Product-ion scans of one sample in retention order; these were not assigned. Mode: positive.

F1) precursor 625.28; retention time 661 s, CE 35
- Major, above 50% of base peak: 413.18 607.35
- Moderate, 15-50%: 593.45 608.41
- Minor, below 15%: 195.04 283.17 352.17 381.29 395.33 396.26 411.43 414.27 448.27 450.36 594.42

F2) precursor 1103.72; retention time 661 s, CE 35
- Major, above 50% of base peak: 665.32
- Moderate, 15-50%: 485.24 647.32 666.46 892.62 1043.48 1044.44 1083.62
- Minor, below 15%: 339.28 357.29 486.29 504.33 505.29 607.42 608.49 632.27 648.38 667.31 745.30 834.35 891.79 1084.67

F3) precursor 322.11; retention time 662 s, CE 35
- Major, above 50% of base peak: 193.06
- Minor, below 15%: 158.01 175.13 176.11 194.12 233.06 304.19

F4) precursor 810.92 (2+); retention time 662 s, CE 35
- Major, above 50% of base peak: 680.10 736.37 737.12
- Moderate, 15-50%: 666.21 681.07 722.49 788.16 1164.57 1165.53
- Minor, below 15%: 308.36 667.17 723.23 727.61 780.36 793.25 794.03 994.50 1065.55 1066.51 1166.62 1221.65 1222.57

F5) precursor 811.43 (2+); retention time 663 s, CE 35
- Major, above 50% of base peak: 736.64
- Moderate, 15-50%: 679.86 680.58 737.59 788.20 1164.60
- Minor, below 15%: 665.86 666.60 681.54 722.37 723.16 727.46 728.31 789.03 793.17 994.47 1065.62 1066.57 1165.63 1166.69 1221.58 1222.60

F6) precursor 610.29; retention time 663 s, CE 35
- Major, above 50% of base peak: 397.18 448.27
- Moderate, 15-50%: 195.17 398.25 449.28 577.29
- Minor, below 15%: 236.20 348.22 365.27 366.34 368.19 395.37 399.37 413.32 434.28 436.16 437.13 450.33 578.39 591.31 592.30 593.47

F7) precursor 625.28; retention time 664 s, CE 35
- Major, above 50% of base peak: 607.35
- Moderate, 15-50%: 395.28 413.25 608.32
- Minor, below 15%: 195.13 321.44 363.39 381.20 396.33 411.25 414.45 448.26 450.36 593.31 594.37

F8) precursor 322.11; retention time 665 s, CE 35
- Major, above 50% of base peak: 193.10
- Minor, below 15%: 158.02 175.15 176.08 194.07 233.16 304.16

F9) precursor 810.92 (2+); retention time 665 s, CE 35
- Major, above 50% of base peak: 680.08 736.65
- Moderate, 15-50%: 666.12 737.63 1164.64
- Minor, below 15%: 308.25 667.04 681.01 682.25 722.72 727.63 787.94 788.58 793.30 794.17 994.59 1065.54 1066.61 1165.64 1166.66 1221.61 1222.71

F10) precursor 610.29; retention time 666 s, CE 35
- Major, above 50% of base peak: 397.23 448.25
- Moderate, 15-50%: 398.27 449.29 577.29
- Minor, below 15%: 174.23 195.14 236.20 365.25 366.27 368.26 369.18 395.31 399.28 413.43 434.28 436.15 437.30 450.33 578.42 579.45 592.47

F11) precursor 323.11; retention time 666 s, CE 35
- Major, above 50% of base peak: 193.10
- Minor, below 15%: 158.09 175.17 176.15 194.07 195.16 233.09 268.25 304.16

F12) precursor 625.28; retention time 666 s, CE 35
- Major, above 50% of base peak: 413.25 607.35
- Moderate, 15-50%: 593.41 608.44
- Minor, below 15%: 195.00 304.42 363.28 381.27 382.31 395.28 396.29 411.46 414.27 415.46 450.43 451.64 594.51 609.45

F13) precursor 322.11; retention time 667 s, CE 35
- Major, above 50% of base peak: 193.12
- Minor, below 15%: 158.14 175.23 176.10 194.18 233.07 304.19

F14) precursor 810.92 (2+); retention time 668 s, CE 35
- Major, above 50% of base peak: 680.08 736.68
- Moderate, 15-50%: 666.20 737.60 788.16 1164.56
- Minor, below 15%: 667.10 680.98 722.76 727.68 728.55 789.18 792.97 793.57 794.46 994.60 1065.56 1066.62 1165.62 1166.73 1221.65 1222.69

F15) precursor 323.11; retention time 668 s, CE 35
- Major, above 50% of base peak: 193.09
- Minor, below 15%: 158.05 175.14 176.12 194.07 195.13 233.08 304.20

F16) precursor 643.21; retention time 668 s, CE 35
- Major, above 50% of base peak: 322.15
- Minor, below 15%: 193.16 623.35

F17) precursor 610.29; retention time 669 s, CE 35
- Major, above 50% of base peak: 397.30 448.27
- Moderate, 15-50%: 195.16 398.32 449.27 577.24
- Minor, below 15%: 174.23 236.27 365.16 366.25 368.31 369.27 380.26 395.26 396.41 399.47 434.28 436.22 437.28 450.34 578.31 592.32

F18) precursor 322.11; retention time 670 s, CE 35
- Major, above 50% of base peak: 193.09
- Minor, below 15%: 158.11 175.15 176.12 194.09 233.10 304.14

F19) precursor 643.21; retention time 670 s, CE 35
- Major, above 50% of base peak: 322.10
- Minor, below 15%: 193.13 624.43

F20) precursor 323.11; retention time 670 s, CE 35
- Major, above 50% of base peak: 193.08
- Minor, below 15%: 158.16 175.21 176.05 194.12 195.19 233.10 304.10

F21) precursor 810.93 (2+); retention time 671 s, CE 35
- Major, above 50% of base peak: 680.12 736.68
- Moderate, 15-50%: 666.14 737.64 1164.60
- Minor, below 15%: 308.25 667.16 681.03 722.58 727.70 788.15 789.27 793.57 794.72 994.52 995.48 1065.65 1066.63 1165.66 1166.71 1221.57 1222.66

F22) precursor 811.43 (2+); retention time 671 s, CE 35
- Major, above 50% of base peak: 679.85 680.53 736.39 736.99
- Moderate, 15-50%: 666.16 722.62 737.65 788.12 1164.61 1165.63 1221.61
- Minor, below 15%: 308.19 681.50 727.67 792.82 793.63 994.47 995.52 1065.49 1066.52 1166.61 1222.60

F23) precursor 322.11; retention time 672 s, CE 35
- Major, above 50% of base peak: 193.14
- Minor, below 15%: 158.11 175.11 176.12 194.20 233.07 304.18

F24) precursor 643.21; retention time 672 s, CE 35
- Major, above 50% of base peak: 322.12
- Minor, below 15%: 193.20

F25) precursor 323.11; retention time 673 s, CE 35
- Major, above 50% of base peak: 193.05
- Minor, below 15%: 158.04 175.19 176.12 194.07 195.08 233.09 304.18

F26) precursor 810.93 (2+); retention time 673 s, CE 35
- Major, above 50% of base peak: 680.13 736.64
- Moderate, 15-50%: 666.14 722.68 737.58 1164.56
- Minor, below 15%: 667.19 681.04 723.55 727.56 728.23 787.86 788.54 793.58 994.50 995.59 1065.49 1165.55 1166.68 1221.61 1222.67 1223.64

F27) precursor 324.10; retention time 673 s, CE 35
- Major, above 50% of base peak: 193.14
- Moderate, 15-50%: 194.08 195.05
- Minor, below 15%: 158.05 159.16 176.13 177.15 178.10 233.10 234.10 268.28 304.23 305.24

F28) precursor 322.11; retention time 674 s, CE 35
- Major, above 50% of base peak: 193.11
- Minor, below 15%: 158.05 175.04 176.11 194.19 233.10 304.20

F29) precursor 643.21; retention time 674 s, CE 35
- Major, above 50% of base peak: 322.17
- Minor, below 15%: 193.13

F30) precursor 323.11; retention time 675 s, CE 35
- Major, above 50% of base peak: 193.10
- Minor, below 15%: 158.14 175.15 176.13 194.13 195.20 233.22 304.23

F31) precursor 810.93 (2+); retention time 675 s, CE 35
- Major, above 50% of base peak: 736.64
- Moderate, 15-50%: 666.14 679.80 680.41 722.64 737.61 788.12 1164.63
- Minor, below 15%: 308.20 681.08 727.63 792.86 793.71 794.51 994.46 995.62 1065.47 1066.60 1165.55 1166.66 1221.57 1222.70

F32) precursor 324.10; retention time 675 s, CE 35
- Major, above 50% of base peak: 193.10 194.07
- Moderate, 15-50%: 195.08
- Minor, below 15%: 158.08 159.09 160.04 176.09 177.04 178.02 233.16 234.07 235.15 268.26 304.15 305.18 306.22

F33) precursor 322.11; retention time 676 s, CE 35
- Major, above 50% of base peak: 193.13
- Minor, below 15%: 158.15 176.09 194.21 233.25 304.20

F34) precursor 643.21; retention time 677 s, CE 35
- Major, above 50% of base peak: 322.20
- Minor, below 15%: 193.12

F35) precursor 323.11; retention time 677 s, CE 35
- Major, above 50% of base peak: 193.10
- Minor, below 15%: 158.13 176.16 194.11 195.12 233.19 304.15

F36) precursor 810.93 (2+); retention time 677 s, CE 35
- Major, above 50% of base peak: 680.10 736.62
- Moderate, 15-50%: 666.17 681.05 737.56 1164.60
- Minor, below 15%: 308.27 667.09 722.62 723.46 727.72 787.87 788.59 789.46 793.30 994.61 1065.53 1066.58 1165.56 1166.52 1221.74 1222.76

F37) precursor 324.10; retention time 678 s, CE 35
- Major, above 50% of base peak: 193.13
- Moderate, 15-50%: 194.09 195.08
- Minor, below 15%: 158.08 175.23 176.15 177.12 178.15 233.07 234.10 268.19 304.14 305.15

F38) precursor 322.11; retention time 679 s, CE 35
- Major, above 50% of base peak: 193.12
- Minor, below 15%: 158.07 175.10 176.07 194.11 233.19 304.10

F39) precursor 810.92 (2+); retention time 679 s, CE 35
- Major, above 50% of base peak: 680.13 736.61
- Moderate, 15-50%: 737.65 1164.64
- Minor, below 15%: 456.27 666.11 667.07 681.07 722.44 723.07 727.50 788.11 789.18 792.93 793.75 994.52 1065.60 1066.69 1165.66 1166.66 1221.62 1222.64

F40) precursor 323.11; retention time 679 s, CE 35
- Major, above 50% of base peak: 193.07
- Minor, below 15%: 158.04 175.11 176.12 194.07 195.10 233.15 268.23 304.12

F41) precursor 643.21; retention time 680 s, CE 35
- Major, above 50% of base peak: 322.23
- Minor, below 15%: 193.12 233.08 384.16 429.42 512.18 513.27 614.35 623.43 624.13 625.49

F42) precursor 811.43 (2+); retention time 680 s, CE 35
- Major, above 50% of base peak: 680.07 736.65
- Moderate, 15-50%: 666.18 722.64 737.57 1164.58
- Minor, below 15%: 308.25 456.37 538.56 681.11 727.74 728.46 787.90 788.65 793.21 994.54 995.62 1065.56 1066.64 1165.59 1221.60 1222.67

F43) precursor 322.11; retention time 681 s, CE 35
- Major, above 50% of base peak: 193.09
- Minor, below 15%: 158.08 175.03 176.05 194.08 233.15 304.13

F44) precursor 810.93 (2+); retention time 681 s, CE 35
- Major, above 50% of base peak: 680.06 736.67
- Moderate, 15-50%: 666.12 737.50 1164.60
- Minor, below 15%: 667.08 681.05 722.43 723.16 727.69 728.50 788.18 789.05 793.28 994.48 995.43 1065.57 1066.61 1165.65 1166.76 1221.60 1222.57

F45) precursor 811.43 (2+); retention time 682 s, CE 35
- Major, above 50% of base peak: 680.10 736.39 737.11
- Moderate, 15-50%: 681.00 722.72 788.21 1164.60 1165.61 1221.70
- Minor, below 15%: 665.87 666.58 723.59 727.57 738.06 789.14 793.58 794.48 994.47 1065.58 1066.62 1166.80 1222.65

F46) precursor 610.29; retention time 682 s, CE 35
- Major, above 50% of base peak: 397.25 448.26
- Moderate, 15-50%: 195.16 398.30 449.30 577.28
- Minor, below 15%: 174.18 224.32 236.29 365.21 366.25 368.20 369.36 395.21 399.41 434.35 436.21 437.32 450.36 578.34 591.41 592.54

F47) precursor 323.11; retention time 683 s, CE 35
- Major, above 50% of base peak: 193.10
- Minor, below 15%: 158.06 175.04 176.04 194.13 195.16 233.18 268.18 304.09

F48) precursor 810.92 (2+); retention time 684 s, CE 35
- Major, above 50% of base peak: 679.79 680.52 736.37 737.06
- Moderate, 15-50%: 666.18 722.63 788.19 1164.68 1165.60 1221.84
- Minor, below 15%: 667.23 681.59 723.53 727.56 738.15 792.70 793.67 994.61 1065.55 1066.60 1166.63 1222.77

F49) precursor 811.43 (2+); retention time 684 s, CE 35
- Major, above 50% of base peak: 680.12 736.64
- Moderate, 15-50%: 722.67 737.49 788.15 1164.61
- Minor, below 15%: 308.38 665.85 666.56 681.09 727.76 738.13 789.23 793.42 794.20 994.49 1065.58 1066.66 1165.57 1166.62 1221.64 1222.73

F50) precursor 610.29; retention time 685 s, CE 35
- Major, above 50% of base peak: 397.28 448.24
- Moderate, 15-50%: 195.20 396.60 398.43 436.33 449.27 577.36
- Minor, below 15%: 224.21 236.24 336.37 365.35 366.29 368.23 369.31 404.22 434.08 437.31 450.38 578.42 591.24 592.26

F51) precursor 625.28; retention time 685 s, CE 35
- Major, above 50% of base peak: 413.22 607.30
- Moderate, 15-50%: 395.34 608.31
- Minor, below 15%: 195.14 294.18 322.24 363.27 381.31 385.13 396.42 411.41 414.15 448.27 450.30 593.31 594.41 609.51

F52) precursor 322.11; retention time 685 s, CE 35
- Major, above 50% of base peak: 193.05
- Minor, below 15%: 132.20 158.13 175.08 176.09 190.08 194.16 233.16 304.13

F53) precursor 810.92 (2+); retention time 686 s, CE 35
- Major, above 50% of base peak: 680.10 736.64
- Moderate, 15-50%: 722.64 737.59 1164.54
- Minor, below 15%: 665.85 666.53 680.96 681.60 723.56 727.59 788.04 788.98 793.57 994.54 1065.55 1066.52 1165.55 1166.74 1221.66 1222.69 1223.77

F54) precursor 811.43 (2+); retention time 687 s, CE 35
- Major, above 50% of base peak: 736.63
- Moderate, 15-50%: 666.06 679.89 680.59 722.65 737.56 1164.55
- Minor, below 15%: 308.23 666.99 723.63 727.67 787.88 788.73 793.17 794.10 994.51 1065.56 1066.53 1165.59 1166.65 1221.62 1222.54

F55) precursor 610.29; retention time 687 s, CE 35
- Major, above 50% of base peak: 397.26 448.27
- Moderate, 15-50%: 195.05 398.32 436.29 449.31 577.36
- Minor, below 15%: 174.15 196.12 236.29 336.13 365.20 366.32 368.18 395.15 404.23 434.21 437.35 450.31 578.34 591.32 592.43

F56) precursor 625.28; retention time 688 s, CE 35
- Major, above 50% of base peak: 413.35 607.30
- Moderate, 15-50%: 395.36 593.40 608.32
- Minor, below 15%: 195.12 363.25 381.32 396.42 411.36 414.38 448.48 561.56 594.41 609.48

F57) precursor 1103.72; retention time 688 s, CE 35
- Major, above 50% of base peak: 665.32 666.34
- Moderate, 15-50%: 485.33 647.30 892.51 1043.39 1044.45 1083.68 1084.72
- Minor, below 15%: 339.20 486.34 536.19 607.54 608.39 633.42 648.34 649.20 667.46 746.44 859.34 893.32 1045.61

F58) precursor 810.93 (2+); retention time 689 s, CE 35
- Major, above 50% of base peak: 680.07 736.37 737.06
- Moderate, 15-50%: 665.86 666.59 681.03 722.39 788.11 1164.59 1165.62
- Minor, below 15%: 723.24 727.75 738.11 792.92 793.67 994.48 995.59 1065.53 1066.55 1166.61 1221.70 1222.70

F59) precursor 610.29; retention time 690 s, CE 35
- Major, above 50% of base peak: 397.28 448.29
- Moderate, 15-50%: 195.11 398.23 436.17 449.31 577.28
- Minor, below 15%: 174.24 236.20 365.24 366.31 368.31 380.32 381.35 395.41 396.62 399.34 437.30 450.32 578.38 592.40 593.38

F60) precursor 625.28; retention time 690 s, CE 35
- Major, above 50% of base peak: 413.32 607.30
- Moderate, 15-50%: 395.32 608.26
- Minor, below 15%: 195.20 336.27 354.26 363.16 381.31 396.39 411.36 412.31 414.23 448.17 450.27 591.29 593.28 594.42

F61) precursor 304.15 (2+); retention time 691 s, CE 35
- Major, above 50% of base peak: 175.14
- Minor, below 15%: 157.18 176.19 215.14 286.21

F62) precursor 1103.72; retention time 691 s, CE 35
- Major, above 50% of base peak: 665.34
- Moderate, 15-50%: 666.34 1043.49 1044.48 1083.66
- Minor, below 15%: 339.20 485.29 486.36 504.24 607.36 608.46 632.40 647.41 648.25 667.46 834.37 835.49 874.93 892.35 893.20 1045.58 1084.67

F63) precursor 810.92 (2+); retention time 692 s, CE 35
- Major, above 50% of base peak: 680.09 736.63
- Moderate, 15-50%: 1164.61
- Minor, below 15%: 308.21 666.13 667.03 681.11 722.48 723.11 727.69 737.57 787.86 788.59 789.23 792.80 793.68 994.48 1065.58 1066.64 1165.59 1221.64 1222.64

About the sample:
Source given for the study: Glycine max
Mass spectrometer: LTQ-FT (Thermo Fisher Scientific)
This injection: organism: Glycine max; cultivar: Tanbakuro; tissue: green seed
Dataset: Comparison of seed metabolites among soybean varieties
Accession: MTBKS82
